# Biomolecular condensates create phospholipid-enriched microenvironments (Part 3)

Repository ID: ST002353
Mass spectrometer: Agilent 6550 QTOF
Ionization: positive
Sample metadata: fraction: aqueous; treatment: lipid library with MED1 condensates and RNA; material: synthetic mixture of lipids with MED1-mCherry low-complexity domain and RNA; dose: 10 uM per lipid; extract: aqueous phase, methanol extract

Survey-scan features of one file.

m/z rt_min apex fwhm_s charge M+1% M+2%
313.248 9.80 2.2e4 13 - - -
121.051 9.80 2.1e4 27 - - -
385.306 9.80 2.0e4 13 - - -
369.311 9.80 2.0e4 12 - - -
384.257 9.80 2.0e4 11 - - -
237.222 9.80 2.0e4 27 - - -
311.198 9.80 1.8e4 11 - - -
285.217 9.80 1.6e4 9 - - -
773.587 9.80 1.6e4 9 - - -
343.111 9.80 1.5e4 9 - - -
427.353 9.80 1.4e4 7 - - -
401.301 9.80 1.3e4 9 - - -
411.358 9.80 1.2e4 9 - - -
313.275 9.80 1.2e4 5 - - -
353.258 9.80 1.2e4 7 - - -
534.313 9.80 1.2e4 5 - - -
209.158 9.80 1.2e4 8 - - -
399.359 9.80 1.1e4 5 - - -
349.118 9.80 1.1e4 4 - - -
222.148 9.80 1.0e4 4 - - -
328.285 9.80 1.0e4 4 - - -
291.267 9.80 1.0e4 5 - - -
833.656 9.80 9.9e3 6 - - -
283.264 9.80 9.5e3 5 - - -
176.140 9.80 9.3e3 4 - - -
171.138 9.80 9.0e3 4 - - -
241.181 9.80 8.1e3 4 - - -
262.181 9.82 2.9e4 12 - - -
195.186 9.82 2.4e4 9 - - -
353.236 9.82 2.3e4 28 - - -
371.289 9.82 2.2e4 13 - - -
355.296 9.82 2.1e4 25 - - -
341.280 9.82 2.1e4 14 - - -
399.322 9.82 1.8e4 12 - - -
460.295 9.82 1.7e4 9 - - -
722.510 9.82 1.4e4 10 - - -
312.227 9.82 1.4e4 10 - - -
398.362 9.82 1.4e4 7 - - -
264.196 9.82 1.3e4 8 - - -
367.223 9.82 1.2e4 6 - - -
